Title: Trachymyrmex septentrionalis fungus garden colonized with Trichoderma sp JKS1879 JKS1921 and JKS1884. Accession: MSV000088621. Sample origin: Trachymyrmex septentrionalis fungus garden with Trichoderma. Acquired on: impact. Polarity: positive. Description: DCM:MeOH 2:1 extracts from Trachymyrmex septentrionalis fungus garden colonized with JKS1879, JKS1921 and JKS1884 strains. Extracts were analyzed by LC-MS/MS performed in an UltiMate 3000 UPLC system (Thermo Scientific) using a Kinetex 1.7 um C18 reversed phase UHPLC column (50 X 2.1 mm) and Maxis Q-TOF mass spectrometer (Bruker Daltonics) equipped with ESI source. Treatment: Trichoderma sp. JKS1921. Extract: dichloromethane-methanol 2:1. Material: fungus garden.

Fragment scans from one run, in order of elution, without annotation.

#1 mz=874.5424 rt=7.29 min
strong (>30%): 184.073 300.155 381.251 397.244 413.239 482.298 496.310 498.293 512.307 608.379 612.407 613.414 725.430
medium (5-30%): 296.199 513.314 610.384 711.404 839.540

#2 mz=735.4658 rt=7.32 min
strong (>30%): 184.075 333.202 463.268 647.377
medium (5-30%): 139.039 207.099 211.058 223.131 303.155 317.207 335.217 351.178 389.228 391.243 487.265 559.288 613.366 648.380

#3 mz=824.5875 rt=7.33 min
strong (>30%): 236.151 512.356 678.458 772.570
medium (5-30%): 184.076 260.147 402.246 494.348 496.363 497.370 513.361 660.446 662.462 679.465 756.586 773.571 788.568 790.579

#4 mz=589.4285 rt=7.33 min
strong (>30%): 411.361 589.428
medium (5-30%): 412.364
weak (<5%): 135.118 183.150 199.113 211.148 215.179 256.129 284.172 296.192 324.227 325.224 355.196 369.220 393.353 429.368 557.997

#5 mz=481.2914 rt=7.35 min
strong (>30%): 355.225 481.291
medium (5-30%): 356.228
weak (<5%): 107.093 133.090 185.131 195.092 325.212 356.193 357.229 373.232 479.294 479.346

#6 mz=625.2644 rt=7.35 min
strong (>30%): 622.029 623.031
medium (5-30%): 477.986 538.255 540.008 558.018 565.240 625.268
weak (<5%): 211.144 331.953 393.969 413.978 415.971 455.990 475.996 539.259 541.011 566.248

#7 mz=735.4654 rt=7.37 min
strong (>30%): 184.075 263.126 335.218 407.239 423.234 463.265 487.267 488.271 501.281 557.346 575.354 613.370 647.376 648.379
medium (5-30%): 207.100 391.244 576.358 589.368

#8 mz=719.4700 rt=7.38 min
strong (>30%): 463.268 487.264 559.360 560.365 573.374 575.355 631.384 632.389 719.478
medium (5-30%): 184.075 211.060 263.123 333.203 423.232 445.256 488.273 557.369 685.469

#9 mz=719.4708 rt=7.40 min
strong (>30%): 207.102 263.126 311.149 335.219 423.234 435.233 447.236 449.249 463.265 487.266 557.346 559.362 560.364 573.375 575.356 591.351 631.382 719.474

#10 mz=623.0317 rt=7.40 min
strong (>30%): 477.989 540.007 558.016 623.032
medium (5-30%): 289.945 331.954 351.960 393.970 413.975 415.971 455.988 475.992 541.008
weak (<5%): 291.939 324.227 353.953 457.983 478.985

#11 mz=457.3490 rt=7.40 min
strong (>30%): 457.348
medium (5-30%): 133.109 421.347 455.348
weak (<5%): 107.090 119.090 121.105 147.119 165.101 171.116 176.103 189.168 197.136 201.164 261.122 315.232 437.342 439.360

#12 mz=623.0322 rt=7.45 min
strong (>30%): 477.990 540.006 558.016 623.032
medium (5-30%): 289.942 331.953 351.958 393.969 395.964 413.976 415.971 455.989 457.984 475.992 541.009
weak (<5%): 333.949 478.989 559.023

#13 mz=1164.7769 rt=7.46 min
strong (>30%): 1164.776
medium (5-30%): 774.510
weak (<5%): 300.153 381.253 413.240 498.291 499.292 512.310 711.402 725.418 726.415 739.432 775.510 808.586 838.516 895.510 895.543 960.644

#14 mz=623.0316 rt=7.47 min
strong (>30%): 477.988 540.005 623.033
medium (5-30%): 211.147 291.937 331.953 351.959 353.952 393.968 413.978 415.971 455.986 457.984 475.994 541.009 558.016
weak (<5%): 289.945 352.944

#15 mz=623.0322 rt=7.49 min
strong (>30%): 477.989 540.005 623.034
medium (5-30%): 289.945 331.953 351.958 393.969 413.976 415.971 455.988 475.993 478.984 541.010 558.016
weak (<5%): 211.145 287.951 324.230 457.984

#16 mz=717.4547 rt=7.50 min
strong (>30%): 184.073 223.132 263.127 447.238 477.242 487.270 531.325 541.280 589.334 629.366 630.373
medium (5-30%): 211.057 267.120 295.149 432.249 463.271 571.363 611.353

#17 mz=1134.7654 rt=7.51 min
strong (>30%): 1132.751 1134.763
medium (5-30%): 296.200 413.241 744.504 745.504 930.649
weak (<5%): 281.134 300.156 381.250 483.302 501.341 710.664 725.428 808.574 909.545 931.632 1132.620

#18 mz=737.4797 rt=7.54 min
strong (>30%): 184.075 211.059 223.132 311.145 323.147 333.200 423.234 517.348 737.475
medium (5-30%): 239.124 251.122 263.126 295.150 335.148 435.267 449.250 577.363 703.474

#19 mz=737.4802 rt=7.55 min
strong (>30%): 184.075 211.060 223.132 263.125 311.146 333.203 335.148 423.236 435.239 461.248 517.345 573.336 607.346 737.482
medium (5-30%): 139.039 323.146 449.246 649.393

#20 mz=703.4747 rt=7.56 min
strong (>30%): 335.218 615.386 616.389 659.287 660.288
medium (5-30%): 184.076 323.147 391.243 463.267 477.275 519.333 574.387 575.356 587.399 617.392 661.298 685.466 703.475

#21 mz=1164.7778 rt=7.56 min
strong (>30%): 498.292 512.308 1164.776
medium (5-30%): 296.197 300.157 381.246 399.226 413.239 499.299 612.418 711.406 725.423 726.430 737.482 739.449 774.508 895.531 909.531

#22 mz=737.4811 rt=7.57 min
strong (>30%): 184.075 207.101 223.131 263.125 335.147 407.238 423.234 447.236 517.351 573.344 577.369 607.343 737.482
medium (5-30%): 139.041 211.058 333.202 435.234 461.253

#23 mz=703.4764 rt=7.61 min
strong (>30%): 184.074 335.219 391.243 463.265 575.356 615.385 616.391
medium (5-30%): 253.104 290.223 323.149 336.226 338.170 392.249 563.353 574.377 576.355 685.464 703.475

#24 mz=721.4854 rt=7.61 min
strong (>30%): 207.101 211.060 223.131 407.236 408.240 421.255 423.234 435.232 503.260 559.362 559.395 561.377 562.381 575.385 577.373 591.352 633.400 721.487

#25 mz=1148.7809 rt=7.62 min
strong (>30%): 1146.764 1148.781
medium (5-30%): 498.296 512.310
weak (<5%): 296.193 381.249 413.230 482.301 484.275 509.306 567.350 612.411 711.414 758.514 759.513 810.469 895.526 944.644

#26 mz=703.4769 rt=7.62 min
strong (>30%): 335.219 391.243 575.356 576.358 615.383
medium (5-30%): 184.076 205.120 211.060 317.212 323.148 336.226 392.247 463.266 519.326 616.393 685.461 686.463 703.476

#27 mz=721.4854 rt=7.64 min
strong (>30%): 447.235 591.352
medium (5-30%): 207.102 209.117 263.124 335.147 351.213 369.223 407.242 448.238 461.251 462.256 479.261 559.357 577.372 592.348 631.383 721.486

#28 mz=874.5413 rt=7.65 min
strong (>30%): 296.195 300.153 381.250 413.237 498.292 512.308 612.411 711.403 725.416
medium (5-30%): 414.242 484.276 496.306 499.295 509.306 608.373 610.399 726.422 839.533

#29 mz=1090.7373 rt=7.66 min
strong (>30%): 1090.740
medium (5-30%): 744.494
weak (<5%): 333.201 388.257 501.341 502.347 666.636 667.638 668.638 739.429 745.510 804.516 899.558 930.641 931.617 933.573 934.540 1005.574

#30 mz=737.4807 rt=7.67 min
strong (>30%): 184.076 447.234 461.248 487.264
medium (5-30%): 207.099 211.059 263.127 335.144 349.163 377.197 435.236 448.237 488.267 501.277 575.348 577.369 607.346 737.484

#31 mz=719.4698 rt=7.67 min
strong (>30%): 139.039 211.056 263.122 349.160 375.248 435.237 447.237 461.251 487.266 501.285 503.261 559.362 560.360 573.361 577.365 591.348 631.377 719.476

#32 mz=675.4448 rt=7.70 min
strong (>30%): 463.265 487.264
medium (5-30%): 207.100 211.060 223.132 247.131 263.123 335.145 335.220 391.244 446.262 475.267 488.267 527.292 547.328 575.357 587.357 615.385

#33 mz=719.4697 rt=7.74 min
strong (>30%): 447.233 501.246 559.357 589.333 590.335 719.472
medium (5-30%): 211.059 223.133 263.125 319.223 335.144 423.235 461.250 571.327 573.373 591.344 631.381 632.390

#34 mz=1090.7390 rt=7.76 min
strong (>30%): 666.639 1090.736
medium (5-30%): 155.113 247.186 355.238 393.314 411.325 501.344 631.414 667.643 702.451 703.449 725.415 744.519 745.501
weak (<5%): 412.332 413.236 622.048

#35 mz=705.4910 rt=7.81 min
strong (>30%): 211.059 323.145 335.219 391.245 463.265 575.357 705.488
medium (5-30%): 184.075 223.132 290.222 407.242 450.255 464.267 491.294 505.312 563.352 576.360 687.483

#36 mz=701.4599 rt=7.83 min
strong (>30%): 335.219 575.356
medium (5-30%): 184.073 211.059 223.133 290.219 323.144 333.204 391.243 461.255 463.264 477.282 527.295 576.358 613.381 615.382 687.482 701.463

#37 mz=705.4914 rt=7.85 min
strong (>30%): 575.356 576.358
medium (5-30%): 290.222 335.218 391.246 463.267 577.361 687.487 705.492
weak (<5%): 184.075 211.058 323.146 336.220 379.172 392.245 464.276 505.316 563.362

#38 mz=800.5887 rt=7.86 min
strong (>30%): 184.075 236.151 474.378 640.477 732.580 748.569 749.580
medium (5-30%): 144.106 456.370 475.380 510.344 528.386 628.476 638.500 641.481 654.498 733.580 750.582

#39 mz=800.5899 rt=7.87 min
strong (>30%): 236.150 474.377 640.479 748.573
medium (5-30%): 184.075 456.366 475.382 510.342 628.477 638.498 641.480 654.493 656.475 666.494 732.581 733.584 749.576 800.589

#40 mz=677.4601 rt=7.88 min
strong (>30%): 211.060 223.133 463.267 464.271 487.267 589.371
medium (5-30%): 207.100 267.119 303.154 311.148 323.145 335.215 391.248 445.250 475.268 488.272 575.352 590.375

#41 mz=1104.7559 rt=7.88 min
strong (>30%): 1104.760
medium (5-30%): 682.636 683.635 758.515
weak (<5%): 184.074 381.244 467.312 483.304 483.381 498.288 501.341 647.420 680.651 684.632 711.399 712.400 726.430 760.525

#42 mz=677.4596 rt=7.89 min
strong (>30%): 463.265 487.265 488.269 575.350 589.370
medium (5-30%): 207.100 211.061 223.131 263.125 303.158 335.217 391.243 423.236 435.231 464.271 557.344 576.360 590.374

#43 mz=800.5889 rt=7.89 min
strong (>30%): 184.076 236.150 474.378 640.477 732.576 748.568
medium (5-30%): 416.262 456.368 475.381 628.480 638.499 641.483 654.494 730.562 733.580 749.578 766.581 800.583

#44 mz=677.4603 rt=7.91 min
strong (>30%): 207.099 263.124 335.146 423.236 435.237 463.269 487.266 549.338 557.344 575.356 589.372
medium (5-30%): 211.060 223.132 253.103 295.151 322.135 447.234 531.326

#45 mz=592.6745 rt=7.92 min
strong (>30%): 592.673
weak (<5%): 133.103 183.147 211.150 213.161 256.129 282.314 284.330 296.189 340.343 340.390 369.211 410.227 482.288 507.298 533.269 589.248 590.665

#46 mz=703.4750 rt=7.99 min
strong (>30%): 486.294 503.297 527.298 597.377 615.386 616.390
medium (5-30%): 209.117 223.131 247.131 303.157 335.219 351.177 375.177 391.245 463.265 485.286 528.301 598.381

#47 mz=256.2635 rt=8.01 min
strong (>30%): 256.262
medium (5-30%): 98.104 109.104 143.087 159.121 174.062 194.112 238.251 239.254
weak (<5%): 97.106 196.125 225.084 229.107

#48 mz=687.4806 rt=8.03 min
strong (>30%): 447.267 599.392 600.395 687.478
medium (5-30%): 223.129 247.132 267.119 319.224 335.221 375.251 391.242 434.264 461.293 558.390 571.395 601.399 669.465 670.475

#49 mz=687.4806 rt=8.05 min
strong (>30%): 447.273 559.360 599.388 600.394 687.479
medium (5-30%): 115.089 223.133 319.222 335.220 375.248 391.245 434.261 448.272 547.361 558.384 560.363 669.469 670.475

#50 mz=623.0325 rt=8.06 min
strong (>30%): 477.988 540.005 558.016 623.033
medium (5-30%): 289.943 331.953 351.960 353.957 393.970 413.979 415.971 455.985 457.980 475.994 541.008 620.707
weak (<5%): 333.950 478.987

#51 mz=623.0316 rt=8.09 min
strong (>30%): 477.989 540.006 558.017 623.033
medium (5-30%): 269.938 289.944 331.954 351.961 353.954 373.962 393.970 413.975 415.974 455.987 457.985 475.994 541.008 620.707

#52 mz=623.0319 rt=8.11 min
strong (>30%): 477.990 540.005 558.017 623.033
medium (5-30%): 289.944 331.954 333.948 351.958 393.971 413.975 415.972 455.987 457.983 475.995 478.990 541.006
weak (<5%): 311.951 559.016

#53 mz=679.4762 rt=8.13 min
strong (>30%): 223.131 263.127 322.140 335.145 405.224 423.236 435.232 447.235 531.326 549.340 577.370 619.415 679.473
medium (5-30%): 207.101 253.106 424.234 448.236 550.343

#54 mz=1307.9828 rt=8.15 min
strong (>30%): 451.317 452.320
medium (5-30%): 469.327 470.334 879.649
weak (<5%): 453.325 880.653

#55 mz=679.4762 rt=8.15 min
strong (>30%): 447.234 549.340
medium (5-30%): 115.091 207.100 263.126 335.149 377.193 435.233 448.236 531.330 550.342 559.360 577.371 578.375 619.414 679.471
weak (<5%): 291.191 449.242

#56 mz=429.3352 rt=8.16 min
strong (>30%): 107.091 109.105 145.105 147.119 149.135 159.119 161.099 163.151 173.098 175.114 177.129 187.114 187.150 189.128 191.109 215.145 393.314 429.333

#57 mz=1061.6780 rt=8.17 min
strong (>30%): 973.588 974.593 1061.681
medium (5-30%): 531.321 589.338 599.353 629.364 699.440 715.438 739.472 755.474 813.475 814.478 843.563 883.573 901.566 902.568 933.557

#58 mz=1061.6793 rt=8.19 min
strong (>30%): 973.587 974.592 1061.678
medium (5-30%): 333.203 571.359 589.331 629.369 643.381 739.476 741.454 742.457 755.470 813.480 814.477 827.493 883.564 901.563 975.598

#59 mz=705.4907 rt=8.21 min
strong (>30%): 139.040 211.058 223.131 351.177 463.265 617.402 618.404
medium (5-30%): 267.120 295.152 311.145 335.218 362.169 375.176 391.245 403.241 445.254 446.261 599.391

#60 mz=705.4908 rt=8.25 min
strong (>30%): 207.101 263.126 423.234 435.234 463.266 487.266 557.345 575.355 577.369 617.402
medium (5-30%): 223.132 322.138 335.147 335.219 488.268 504.377 576.358 618.407

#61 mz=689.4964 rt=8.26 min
strong (>30%): 223.132 449.287 601.406 602.407 689.492
medium (5-30%): 211.056 319.221 321.166 321.237 335.218 375.249 377.265 391.250 434.263 447.270 559.361 560.395 671.494

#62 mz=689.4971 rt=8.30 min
strong (>30%): 559.360 560.365 561.375 562.379
medium (5-30%): 207.098 211.059 263.126 317.209 319.224 321.241 323.149 375.253 377.265 447.270 601.406 671.482 687.480 689.498

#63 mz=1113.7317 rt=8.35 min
strong (>30%): 1113.731
medium (5-30%): 723.471 1111.718
weak (<5%): 169.125 187.131 337.234 369.218 413.241 498.295 555.339 581.368 599.375 711.402 741.466 742.483 767.497 909.603 927.610

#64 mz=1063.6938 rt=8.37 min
strong (>30%): 1063.695
medium (5-30%): 589.335 601.333 603.350 627.344 739.428 755.444 757.481 773.451 774.446 787.460 813.479 901.578 903.581 904.591 917.600 933.556 934.563

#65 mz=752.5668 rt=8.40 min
strong (>30%): 184.075 245.228 257.226 274.251 275.239 280.262 292.264 554.492
medium (5-30%): 131.090 145.104 159.120 164.011 193.193 273.222 524.490 536.483 555.495 572.499

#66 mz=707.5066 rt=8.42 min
strong (>30%): 139.040 183.102 211.059 223.131 239.126 295.152 311.146 435.270 504.376 707.506
medium (5-30%): 195.101 198.051 319.223 393.260 419.275 447.270 465.282 519.365

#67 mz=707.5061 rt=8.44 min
strong (>30%): 263.126 423.234 559.361 577.369 578.374 707.506
medium (5-30%): 207.101 211.058 223.131 322.138 323.145 335.146 405.224 406.230 424.237 435.235 435.269 504.376

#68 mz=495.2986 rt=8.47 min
strong (>30%): 495.298
weak (<5%): 123.122 135.115 142.110 193.084 212.199 215.131 236.166 241.156 242.163 249.184 263.257 268.301 337.274 337.287 359.748 363.195 492.551

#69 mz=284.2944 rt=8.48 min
strong (>30%): 284.293
medium (5-30%): 266.284 267.286
weak (<5%): 95.095 97.106 98.101 99.090 99.107 112.115 119.089 140.146 168.178 173.178 210.214 224.240 238.251 252.272 282.287

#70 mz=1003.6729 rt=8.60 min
strong (>30%): 284.162 296.196 300.154 381.247 397.245 413.239 482.297 915.583 916.590 1003.677
medium (5-30%): 498.297 509.308 589.338 603.347 709.424 741.464 755.475 843.565

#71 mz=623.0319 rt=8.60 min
strong (>30%): 477.989 540.006 558.017 623.033
medium (5-30%): 289.944 290.929 331.954 351.962 353.954 393.969 413.975 415.970 455.987 457.981 475.993 541.007 620.706
weak (<5%): 287.948

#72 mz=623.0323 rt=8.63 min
strong (>30%): 477.988 540.006 558.015 623.032
medium (5-30%): 289.942 291.938 331.951 351.960 393.971 413.975 415.971 455.987 457.982 475.991 541.009 559.024 620.708
weak (<5%): 478.985

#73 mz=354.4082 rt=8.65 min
strong (>30%): 354.408
medium (5-30%): 312.325
weak (<5%): 313.329 314.328 352.391

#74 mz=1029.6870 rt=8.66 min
strong (>30%): 413.239 498.291 629.366 941.598 942.601 1029.687
medium (5-30%): 300.156 335.218 512.308 669.399 683.441 725.425 739.468 757.486 781.484 795.497 853.513 923.592
